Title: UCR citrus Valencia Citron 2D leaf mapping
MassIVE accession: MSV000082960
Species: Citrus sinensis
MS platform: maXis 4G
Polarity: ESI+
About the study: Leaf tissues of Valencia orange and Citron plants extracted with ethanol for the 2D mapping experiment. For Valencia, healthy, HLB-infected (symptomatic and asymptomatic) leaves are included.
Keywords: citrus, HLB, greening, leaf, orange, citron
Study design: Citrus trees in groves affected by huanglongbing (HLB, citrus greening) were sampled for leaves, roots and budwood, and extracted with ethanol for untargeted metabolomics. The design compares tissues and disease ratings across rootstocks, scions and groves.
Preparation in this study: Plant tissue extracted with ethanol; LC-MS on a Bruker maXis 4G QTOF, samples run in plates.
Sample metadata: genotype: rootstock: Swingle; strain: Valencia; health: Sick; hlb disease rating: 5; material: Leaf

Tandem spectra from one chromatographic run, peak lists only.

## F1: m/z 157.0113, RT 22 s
{"mass_to_charge": [83.012,83.049,95.048,97.991,106.993,110.007,112.041,112.084,113.005,116.975,122.076,125.001,128.018,132.085,133.015,133.976,134.005,134.082,138.054,139.004,142.985,143.931,150.975,157.010],
 "int": [12.6,16.3,17.0,17.8,14.8,12.6,24.4,25.2,18.5,19.3,11.1,46.7,54.8,17.8,14.1,40.0,14.8,23.0,10.4,70.4,39.3,20.7,10.4,100.0]}

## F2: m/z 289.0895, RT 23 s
{"mass_to_charge": [127.037,129.040,132.957,144.093,150.967,158.012,158.979,161.959,174.029,176.015,178.009,185.040,190.989,197.985,203.058,208.997,215.994,229.089,230.083,239.017,244.944,251.074,252.180,262.001,262.948,269.087,275.074,289.087],
 "int": [11.0,8.3,8.0,17.5,9.3,8.5,8.3,8.5,7.5,7.0,7.0,10.8,7.5,12.5,19.8,9.8,10.0,33.6,8.3,7.8,7.3,12.3,7.3,7.0,16.8,7.5,9.8,100.0]}

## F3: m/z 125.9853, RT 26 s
{"mass_to_charge": [84.958,119.027,120.965],
 "int": [100.0,13.3,16.4]}

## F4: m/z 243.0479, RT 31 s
{"mass_to_charge": [110.062,112.044,142.074,143.078,144.104,144.957,156.032,164.051,173.058,175.040,176.041,187.037,189.053,194.947,197.066,201.053,208.928,212.088,213.944,214.062,217.074,218.992,227.075,229.088,234.035,234.956,241.162,243.046],
 "int": [15.9,9.4,11.6,8.6,11.6,9.0,13.7,12.0,12.5,33.0,9.9,16.3,39.9,8.6,8.6,19.3,11.2,10.3,9.9,10.3,10.3,12.0,15.9,12.0,8.6,10.3,27.5,100.0]}

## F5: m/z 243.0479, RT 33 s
{"mass_to_charge": [110.974,131.049,134.058,143.085,144.958,146.127,159.045,167.082,172.938,173.059,174.045,175.031,177.047,189.027,189.054,197.120,201.060,213.092,214.924,227.039,227.079,233.032,241.156,243.051],
 "int": [11.2,27.0,15.3,13.0,7.9,7.0,14.4,7.4,12.6,19.5,10.2,11.6,9.3,12.6,100.0,12.6,8.8,8.8,8.8,13.0,12.1,7.4,24.2,51.2]}

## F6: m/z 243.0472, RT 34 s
{"mass_to_charge": [131.046,159.037,164.013,167.085,168.926,177.050,185.056,187.040,189.027,189.055,190.060,190.966,193.001,197.000,201.028,201.055,202.056,202.990,214.047,214.932,219.053,220.997,221.062,226.968,228.036,229.082,241.157,243.045],
 "int": [26.5,10.4,16.5,10.0,10.4,20.4,11.3,10.4,9.1,100.0,14.8,10.0,9.1,10.4,10.0,14.4,8.7,8.7,9.1,7.8,13.5,13.9,10.9,8.7,7.8,13.5,20.4,59.1]}

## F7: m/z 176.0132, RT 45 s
{"mass_to_charge": [96.994,114.970,124.995,129.021,131.003,139.945,140.955,156.973,157.994,161.038,170.960,172.968],
 "int": [57.1,40.5,83.4,52.4,100.0,54.8,71.4,90.5,73.8,73.8,47.6,69.1]}

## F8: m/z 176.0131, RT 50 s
{"mass_to_charge": [120.954,125.002,133.099,147.041,148.975,156.028,156.967,157.010,157.995,158.964,170.958,176.011],
 "int": [32.4,35.1,37.8,14.9,28.4,32.4,23.0,17.6,28.4,28.4,32.4,100.0]}

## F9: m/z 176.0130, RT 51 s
{"mass_to_charge": [88.952,128.995,138.966,145.028,148.979,156.960,157.999,165.006,165.995,168.961,176.013],
 "int": [43.9,40.4,52.6,19.3,28.1,59.6,71.9,33.3,36.8,36.8,100.0]}

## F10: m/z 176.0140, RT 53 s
{"mass_to_charge": [78.998,106.993,116.931,119.056,124.998,129.057,129.976,132.001,133.923,135.973,145.025,151.939,152.958,156.960,157.053,158.002,164.970,165.015,165.034,167.019,170.965,171.140,173.991,176.013],
 "int": [27.5,15.4,8.8,18.7,37.9,16.5,13.2,11.5,8.8,9.3,13.7,13.2,13.7,36.8,12.6,19.2,14.8,16.5,14.8,12.1,9.9,13.2,15.4,100.0]}

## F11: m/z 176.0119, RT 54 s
{"mass_to_charge": [134.947,137.970,138.952,147.969,150.004,150.058,150.974,151.974,152.069,157.966,158.001,158.967,160.102,166.984,170.964,176.011],
 "int": [32.0,38.4,48.7,33.3,42.3,15.4,30.8,41.0,38.4,32.0,97.4,24.4,19.2,28.2,41.0,100.0]}

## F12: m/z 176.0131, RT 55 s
{"mass_to_charge": [84.960,106.987,129.056,129.075,137.022,147.040,152.006,156.957,158.002,158.964,158.998,161.037,170.959,176.012],
 "int": [27.3,22.1,32.5,29.9,29.9,32.5,39.0,27.3,100.0,57.1,33.8,20.8,27.3,63.6]}

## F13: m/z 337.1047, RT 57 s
{"mass_to_charge": [94.033,155.035,156.051,158.997,161.082,167.000,202.122,203.095,204.768,214.929,216.921,227.978,241.050,257.081,261.097,286.097,294.916,297.014,307.885,308.904,309.094,312.902,312.931,319.292,321.066,327.981,328.045,337.106],
 "int": [7.5,4.3,3.8,5.4,4.3,6.1,6.8,6.6,6.6,5.9,4.1,7.7,7.0,5.7,5.7,4.3,11.8,4.1,5.2,3.6,3.4,3.8,7.7,4.8,5.2,4.3,5.4,100.0]}

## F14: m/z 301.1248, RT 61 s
{"mass_to_charge": [123.043,175.036,187.036,203.055,212.993,213.057,218.117,219.060,220.015,229.052,231.099,252.055,257.070,259.074,259.103,268.887,276.938,281.076,295.032],
 "int": [23.3,31.5,28.8,26.0,37.0,23.3,27.4,32.9,17.8,31.5,39.7,32.9,28.8,35.6,100.0,31.5,72.6,27.4,28.8]}

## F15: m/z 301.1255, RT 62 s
{"mass_to_charge": [81.068,110.011,112.111,127.039,157.096,168.068,175.039,178.045,215.017,221.015,231.106,243.103,246.024,250.029,252.057,253.002,254.938,259.082,266.096,268.872,270.063,271.063,283.061,293.065,299.099,301.124],
 "int": [8.4,4.8,12.3,9.7,11.5,10.1,7.9,11.0,8.4,10.1,10.6,10.1,11.9,5.7,14.1,8.4,11.0,14.5,8.8,8.4,17.6,15.4,9.7,15.9,6.6,100.0]}

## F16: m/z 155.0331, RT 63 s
{"mass_to_charge": [109.030,111.040,115.968,125.005,131.029,131.954,131.977,133.958,133.979,134.026,134.112,137.025,140.960,142.984,155.032],
 "int": [11.5,8.5,7.7,11.9,4.6,13.8,25.0,13.8,46.5,13.8,9.6,63.5,13.5,11.5,100.0]}

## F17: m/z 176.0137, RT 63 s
{"mass_to_charge": [102.023,125.003,132.938,145.029,148.023,149.059,152.998,154.050,156.965,158.003,158.967],
 "int": [100.0,51.5,45.4,90.9,78.8,78.8,87.9,72.7,72.7,100.0,78.8]}

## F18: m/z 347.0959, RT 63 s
{"mass_to_charge": [81.029,85.027,96.052,110.974,121.028,128.032,167.043,173.988,174.035,185.046,216.985,219.024,221.125,223.011,231.095,238.944,243.177,285.000,288.141,289.102,305.867,306.086,309.090,322.918,327.853,328.119,345.235,347.099],
 "int": [32.1,7.2,6.9,8.8,6.0,7.6,6.3,6.0,6.0,6.3,12.3,10.7,9.7,8.2,6.3,6.3,19.8,6.6,8.8,9.7,8.8,10.4,7.6,7.6,6.9,6.3,30.5,100.0]}

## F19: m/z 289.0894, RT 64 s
{"mass_to_charge": [116.076,140.985,147.044,147.112,153.012,171.111,174.030,178.921,187.040,188.039,205.954,226.079,226.890,229.088,230.065,231.042,232.036,243.050,243.088,244.963,251.064,257.014,262.916,265.020,266.033,267.014,271.087,289.093],
 "int": [10.6,6.4,8.0,7.4,7.7,7.7,7.4,6.7,10.3,9.9,8.7,6.4,8.7,17.3,7.7,7.0,8.0,30.4,9.0,7.0,10.3,8.7,8.3,7.7,10.3,8.7,8.7,100.0]}

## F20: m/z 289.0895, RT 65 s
{"mass_to_charge": [129.089,136.959,138.063,142.029,173.060,175.036,203.137,224.014,229.083,230.100,231.095,243.046,243.109,245.120,248.989,251.068,252.060,262.055,263.004,266.998,268.004,269.074,273.079,275.076,283.062,285.014,287.131,289.087],
 "int": [7.8,6.1,5.4,4.8,5.2,6.1,5.2,6.0,14.5,5.6,5.2,15.3,6.3,5.0,11.4,25.5,9.7,6.5,10.4,7.4,6.0,6.7,5.4,10.1,10.4,5.8,5.0,100.0]}

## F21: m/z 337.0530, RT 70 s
{"mass_to_charge": [77.042,105.030,119.974,125.062,137.056,139.073,145.029,145.051,147.042,157.086,158.999,178.081,179.914,197.004,201.063,215.021,235.064,251.026,277.912,289.040,305.085,307.171,312.928,317.070,319.047,320.057,335.174,337.054],
 "int": [0.7,2.1,1.1,0.8,1.0,0.6,0.6,0.8,0.8,0.8,0.6,0.7,0.6,0.6,0.6,1.6,0.7,0.7,0.7,0.8,0.6,0.7,0.8,0.6,2.2,1.2,0.9,100.0]}

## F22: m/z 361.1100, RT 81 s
{"mass_to_charge": [96.055,105.033,106.032,127.036,142.994,151.109,163.031,177.049,200.024,200.059,203.029,228.175,237.024,257.030,265.063,291.981,292.043,298.902,313.028,317.123,327.039,343.046,351.095,359.066,359.121,359.160,359.188,361.109],
 "int": [7.6,38.6,10.2,9.5,9.0,7.9,7.4,12.7,8.5,11.3,7.4,7.2,8.3,11.8,10.9,7.2,7.6,7.9,11.1,17.1,8.8,7.4,7.9,14.8,9.9,11.3,13.2,100.0]}

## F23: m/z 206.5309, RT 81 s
{"mass_to_charge": [83.048,84.961,96.921,97.008,98.976,105.031,105.045,106.041,118.063,128.064,132.044,132.080,143.074,144.077,146.061,158.997,159.082,160.044,163.990,177.013,178.050,179.051,184.974,185.029,188.037,188.075,189.075,197.014],
 "int": [17.7,5.2,5.2,6.1,11.1,16.3,10.5,5.2,5.7,5.2,13.7,6.8,5.4,6.5,32.7,10.2,7.2,7.2,5.7,5.9,100.0,10.5,7.4,6.1,5.7,21.1,6.8,6.3]}

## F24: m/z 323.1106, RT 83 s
{"mass_to_charge": [83.049,85.030,105.017,105.030,117.085,127.040,144.099,145.049,158.996,159.115,162.054,163.053,164.072,172.099,185.038,204.026,204.066,211.077,222.073,228.054,236.088,255.071,260.971,269.753,281.077,304.138,305.146,323.111],
 "int": [16.8,27.3,9.6,13.8,9.6,30.9,9.6,16.2,11.4,8.1,100.0,14.4,9.3,9.3,8.1,14.7,18.0,12.0,11.4,9.0,8.1,9.0,8.4,8.1,33.6,10.5,10.2,65.2]}

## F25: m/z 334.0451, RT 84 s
{"mass_to_charge": [105.033,106.039,107.146,123.045,124.047,127.041,147.032,149.062,160.990,177.006,178.997,193.031,205.006,215.023,235.029,239.025,243.051,251.052,266.997,279.054,287.018,297.061,298.057,314.137,315.121,319.043,321.015,325.182],
 "int": [100.0,9.6,2.5,5.7,3.0,2.6,4.0,12.6,3.4,5.1,7.5,3.0,3.2,2.8,2.7,3.9,3.7,3.5,5.6,21.2,2.7,13.8,5.4,4.8,3.4,4.3,2.9,3.8]}

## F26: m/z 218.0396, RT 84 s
{"mass_to_charge": [75.876,77.036,89.960,95.051,105.033,106.037,106.068,116.985,124.995,126.967,128.967,128.989,132.981,134.993,138.063,139.984,143.004,144.971,158.999,177.007,183.058,184.052,193.006,195.021,196.052,202.084,205.053,211.014],
 "int": [4.1,4.9,4.0,3.3,100.0,14.7,4.4,3.3,3.4,4.2,4.1,3.4,6.2,4.4,5.9,3.1,6.7,4.0,7.1,10.1,4.0,3.7,7.1,3.7,3.4,7.5,10.1,7.5]}

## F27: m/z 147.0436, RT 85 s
{"mass_to_charge": [119.050,130.010,147.046],
 "int": [45.4,8.3,100.0]}

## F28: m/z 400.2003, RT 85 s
{"mass_to_charge": [91.052,105.032,121.062,145.024,145.045,147.044,149.058,156.069,177.055,214.766,215.985,216.010,220.136,226.102,241.057,261.029,290.090,305.776,306.955,324.190,335.085,338.133,357.089,357.121,361.062,377.119,380.174,400.197],
 "int": [13.2,10.8,9.4,14.3,11.8,24.4,11.8,10.1,100.0,9.8,10.5,9.8,13.6,11.5,9.8,10.5,9.8,12.9,10.1,12.5,9.8,10.8,9.8,12.5,11.2,12.5,13.2,47.0]}

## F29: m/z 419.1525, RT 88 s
{"mass_to_charge": [125.054,129.104,137.027,145.029,145.049,152.073,152.117,153.055,155.035,163.113,164.080,171.066,173.084,177.054,178.054,207.059,209.085,227.062,227.091,239.126,266.090,267.006,288.172,339.121,365.047,402.170,417.142,419.155],
 "int": [10.7,12.8,18.0,34.6,18.0,11.8,10.7,18.7,13.5,11.8,11.8,12.5,11.8,66.5,13.5,11.8,11.4,11.4,55.4,41.5,13.5,17.0,15.2,13.5,20.8,12.1,51.9,100.0]}

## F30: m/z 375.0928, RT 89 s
{"mass_to_charge": [105.016,113.039,127.038,128.044,129.093,145.028,147.044,163.072,177.054,183.066,188.037,196.058,202.066,227.995,233.049,268.194,269.059,271.045,287.049,302.119,314.018,315.056,329.115,364.074,373.107,373.148,373.185,375.096],
 "int": [3.4,4.0,100.0,9.0,4.6,8.5,17.7,4.0,7.6,3.9,3.4,11.3,4.5,3.5,3.7,3.3,3.5,4.7,4.4,3.3,3.7,3.3,5.0,3.3,16.1,4.0,5.3,16.7]}

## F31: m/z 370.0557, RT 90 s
{"mass_to_charge": [85.027,105.032,117.032,145.028,145.060,149.059,158.997,161.011,174.989,177.054,178.056,193.004,197.011,211.080,215.023,239.017,248.991,267.000,285.007,291.005,327.154,353.018],
 "int": [2.9,3.6,7.7,20.4,2.8,3.0,2.5,2.1,3.7,100.0,12.7,2.8,2.3,2.2,5.3,2.7,2.2,6.9,4.1,4.9,2.2,2.1]}

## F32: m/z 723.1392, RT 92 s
{"mass_to_charge": [145.027,147.041,177.054,178.058,179.056,199.037,215.017,233.026,279.027,279.049,337.051,337.102,338.062,347.089,398.105,409.075,410.076,411.075,527.030,563.074,635.074],
 "int": [8.1,3.2,49.3,5.2,2.5,11.1,2.1,20.7,2.4,2.8,24.0,4.6,2.7,2.0,2.3,100.0,19.4,7.1,2.2,2.2,2.9]}

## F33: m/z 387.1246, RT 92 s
{"mass_to_charge": [117.033,145.029,146.031,149.061,177.014,177.054,178.058,301.126,325.124,343.136,344.135,387.125],
 "int": [2.8,16.8,2.5,2.8,2.9,100.0,4.2,5.3,2.1,21.9,2.2,94.1]}

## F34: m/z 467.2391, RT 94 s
{"mass_to_charge": [81.068,85.028,109.031,137.094,138.089,139.037,160.078,161.077,162.062,177.053,183.111,184.992,187.095,191.119,195.061,217.094,251.026,279.049,345.103,358.072,371.281,389.073,399.150,443.040,445.015,447.053,465.188,465.264],
 "int": [27.0,23.5,14.5,17.0,21.0,23.0,100.0,23.0,14.5,24.0,18.5,22.0,16.0,20.5,15.0,15.5,22.0,21.0,30.0,22.0,21.5,16.0,15.0,29.5,16.0,25.0,37.0,15.5]}

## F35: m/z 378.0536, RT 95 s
{"mass_to_charge": [77.039,105.033,112.020,125.992,133.004,145.054,147.046,154.995,161.060,173.081,174.093,177.056,218.117,219.013,228.092,231.010,231.038,285.018,292.006,331.041,332.141,336.144,337.054,338.052,356.057,360.076,373.052,378.054],
 "int": [7.7,100.0,7.3,6.5,6.5,6.8,9.5,6.0,6.2,6.8,17.0,8.3,63.2,8.5,9.8,6.5,8.3,7.2,9.3,8.8,10.7,9.5,31.5,7.5,7.5,7.2,8.8,20.5]}

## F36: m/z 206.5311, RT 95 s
{"mass_to_charge": [94.063,99.978,101.062,105.002,105.032,105.068,106.037,116.986,132.956,143.998,147.045,147.084,147.116,151.070,161.061,161.129,162.003,174.993,178.049,184.964,195.063,196.072,197.073,202.982],
 "int": [3.9,2.5,4.1,3.2,100.0,4.6,17.7,4.1,2.7,5.1,2.4,4.1,4.4,2.4,2.4,3.4,3.5,8.6,3.7,4.2,4.4,5.6,3.5,2.5]}

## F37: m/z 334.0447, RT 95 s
{"mass_to_charge": [77.038,85.028,95.047,105.033,106.037,119.036,142.998,147.026,149.059,153.057,161.012,165.039,179.002,193.002,195.064,215.027,239.025,248.991,266.994,279.052,285.014,297.061,298.060,309.014,315.074,332.096],
 "int": [3.1,2.3,3.2,100.0,6.2,2.8,2.2,2.0,4.3,2.0,5.0,2.5,2.5,4.5,2.6,3.6,2.8,2.4,4.7,6.0,4.4,19.7,2.0,2.5,4.5,2.2]}

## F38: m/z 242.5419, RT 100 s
{"mass_to_charge": [117.036,131.046,134.994,140.984,144.095,145.034,150.968,158.998,160.048,161.030,162.089,166.084,174.133,175.039,177.048,178.055,186.042,189.055,195.019,201.048,218.081,219.016,221.024,221.966,227.075,227.179,232.036,232.063],
 "int": [46.4,36.2,39.1,39.1,29.0,73.9,42.0,56.5,33.3,31.9,37.7,29.0,31.9,34.8,68.1,39.1,34.8,100.0,33.3,42.0,37.7,30.4,43.5,36.2,81.2,40.6,58.0,33.3]}

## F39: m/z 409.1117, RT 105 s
{"mass_to_charge": [119.052,133.100,141.092,145.055,174.056,177.055,193.122,194.126,199.034,211.130,215.070,225.009,227.047,228.101,231.164,233.027,237.036,246.111,247.058,275.082,285.121,365.068,365.117,366.130,379.093,381.091,407.154,409.109],
 "int": [5.5,6.5,7.3,4.8,9.8,20.3,7.7,4.4,5.5,3.8,4.1,4.6,4.1,47.3,5.4,12.2,3.9,16.9,4.3,5.6,3.9,3.8,15.4,5.2,9.5,4.3,4.6,100.0]}

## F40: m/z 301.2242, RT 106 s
{"mass_to_charge": [84.080,91.052,116.067,116.112,124.073,132.050,147.039,158.083,158.132,159.154,176.042,177.055,178.070,205.103,207.145,214.144,226.028,228.104,235.094,238.074,259.097,266.952,267.121,275.705,279.039,280.045,299.251,301.223],
 "int": [3.0,3.2,3.1,3.1,3.1,3.9,4.1,3.4,5.7,3.2,3.2,3.9,5.8,4.5,3.2,21.5,3.5,4.4,3.3,5.0,12.3,3.1,3.2,4.3,3.9,3.9,3.0,100.0]}

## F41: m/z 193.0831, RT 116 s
{"mass_to_charge": [91.050,115.967,129.950,142.059,149.061,152.030,152.948,164.144,168.168,168.925,170.041,171.038,178.024,184.038,185.026,185.060,191.048,193.084],
 "int": [10.0,6.4,4.6,8.9,6.4,13.2,4.6,8.2,10.0,6.8,35.0,6.8,6.8,12.1,6.1,5.0,10.4,100.0]}

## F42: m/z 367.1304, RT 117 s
{"mass_to_charge": [119.049,120.050,121.030,125.995,147.018,147.043,148.047,175.085,177.052,188.114,203.080,207.066,219.010,220.064,221.098,222.078,223.103,244.092,248.941,257.052,277.030,305.149,335.063,349.105,364.903,365.094,365.137,367.126],
 "int": [12.6,6.7,4.8,3.1,4.7,100.0,7.0,9.4,3.4,3.1,11.2,7.1,3.4,3.9,5.2,3.8,7.6,3.7,3.3,4.1,3.3,3.5,3.4,6.5,3.3,4.4,10.9,10.4]}

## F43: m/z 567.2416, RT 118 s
{"mass_to_charge": [115.965,177.057,207.065,209.152,214.091,227.164,259.122,260.117,284.117,285.113,302.126,325.117,337.076,337.114,338.110,387.156,403.149,421.176,422.186,439.183,445.186,481.149,481.206,482.171,482.208,483.191,565.152,567.241],
 "int": [3.5,6.4,6.3,5.5,4.2,7.3,40.8,6.0,11.3,4.7,6.4,3.9,5.6,5.3,9.5,3.9,6.0,7.2,3.7,23.5,6.2,5.3,62.7,7.2,11.3,6.4,3.6,100.0]}

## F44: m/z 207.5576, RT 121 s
{"mass_to_charge": [98.977,105.032,120.082,125.001,144.982,147.050,147.120,149.009,156.981,158.961,158.995,160.093,170.053,175.039,177.009,184.968,187.101,188.070,191.020,192.098,195.004,195.082,196.049,196.151,201.010,202.986,203.070,205.061],
 "int": [3.4,3.1,3.1,3.3,4.4,7.9,4.2,3.4,3.5,4.4,9.6,3.3,3.1,6.9,23.5,14.7,4.7,3.5,16.0,5.7,4.7,4.1,100.0,4.8,6.9,7.8,3.1,7.4]}

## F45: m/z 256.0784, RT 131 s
{"mass_to_charge": [98.975,105.065,119.093,145.101,147.116,158.996,160.987,163.108,184.052,189.129,191.020,195.019,202.987,207.105,207.137,208.141,214.038,219.023,220.996,226.059,229.044,237.032,243.058,244.071,244.992,246.000,246.115,256.075],
 "int": [48.0,15.2,15.5,17.0,37.9,42.6,15.5,33.6,19.1,44.4,36.5,20.6,27.1,13.7,100.0,39.0,14.8,25.6,21.7,14.1,18.8,16.2,14.1,22.4,17.7,15.9,19.5,53.1]}

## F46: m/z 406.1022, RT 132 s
{"mass_to_charge": [85.027,98.975,129.051,153.017,161.016,177.058,196.053,206.058,237.040,260.044,261.054,300.030,303.084,324.054,331.070,332.072,333.065,334.088,339.101,359.043,360.094,370.009,375.743,379.090,386.111,395.072,397.102,406.103],
 "int": [6.7,5.9,4.2,14.1,4.9,6.5,4.4,4.7,4.7,6.7,6.0,6.0,4.6,5.2,4.7,5.9,8.2,7.3,4.7,6.9,4.9,4.4,6.2,4.3,8.3,10.9,4.2,100.0]}

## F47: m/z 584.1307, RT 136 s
{"mass_to_charge": [283.060,313.070,335.061,363.035,369.029,386.987,387.040,388.049,399.039,405.050,406.057,411.041,415.100,417.012,417.046,429.052,433.111,437.086,455.097,456.098,458.085,467.093,489.069,518.104,519.096,524.618,565.162,584.131],
 "int": [11.5,25.2,5.4,4.7,9.6,4.6,36.4,7.6,4.9,32.3,6.9,5.9,9.9,6.0,14.2,6.8,20.1,15.7,38.9,8.1,4.7,7.9,11.0,14.2,8.0,4.6,9.6,100.0]}

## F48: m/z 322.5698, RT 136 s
{"mass_to_charge": [98.974,137.057,145.027,147.040,163.038,177.009,203.036,210.046,218.035,222.042,227.120,245.039,246.043,251.041,264.814,272.051,279.066,283.062,284.072,293.051,299.021,299.088,301.774,302.053,311.062,312.850,313.065,320.065],
 "int": [15.6,7.4,6.6,7.1,12.7,24.3,12.7,6.6,11.9,9.0,8.4,20.1,14.0,10.6,10.3,8.2,17.4,9.0,17.7,18.7,7.4,14.5,6.9,7.1,34.8,8.7,19.3,100.0]}

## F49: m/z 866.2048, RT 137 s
{"mass_to_charge": [207.062,284.055,289.245,309.102,313.070,314.072,337.067,386.804,387.047,405.048,415.092,417.130,433.059,433.117,434.111,445.110,446.119,456.153,471.055,523.855,565.156,566.157,584.115,621.127,658.227,682.279,827.188,862.266],
 "int": [7.5,6.0,4.5,5.0,25.1,12.2,7.0,7.5,11.7,8.0,9.9,5.7,5.3,41.1,13.0,6.9,4.8,5.0,4.8,4.7,100.0,25.8,7.4,6.2,5.7,5.9,5.0,5.2]}

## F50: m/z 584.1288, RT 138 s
{"mass_to_charge": [137.061,149.050,164.105,170.080,214.101,229.095,289.072,313.066,314.078,322.162,327.174,353.105,360.059,371.207,387.399,388.039,395.041,422.675,433.108,435.128,445.115,455.094,495.129,502.211,518.128,549.126,566.172,584.130],
 "int": [24.4,24.4,21.9,23.1,20.0,21.9,21.9,50.0,38.1,23.1,25.0,35.0,21.9,32.5,22.5,22.5,23.8,20.0,34.4,33.7,30.0,41.3,23.8,23.1,22.5,21.3,30.6,100.0]}

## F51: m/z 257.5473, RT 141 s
{"mass_to_charge": [98.977,100.045,143.085,161.057,171.081,172.078,177.000,184.048,188.023,189.054,191.024,201.052,205.051,213.048,217.049,217.079,218.023,219.024,226.056,227.070,228.976,229.048,234.948,236.094,243.080,246.041,254.045,255.034],
 "int": [12.7,13.5,12.3,11.1,24.6,15.1,19.8,11.1,11.5,40.9,22.2,22.6,33.7,20.6,26.2,13.1,12.3,19.8,11.5,41.3,14.7,100.0,19.8,11.1,11.1,23.4,43.3,11.1]}
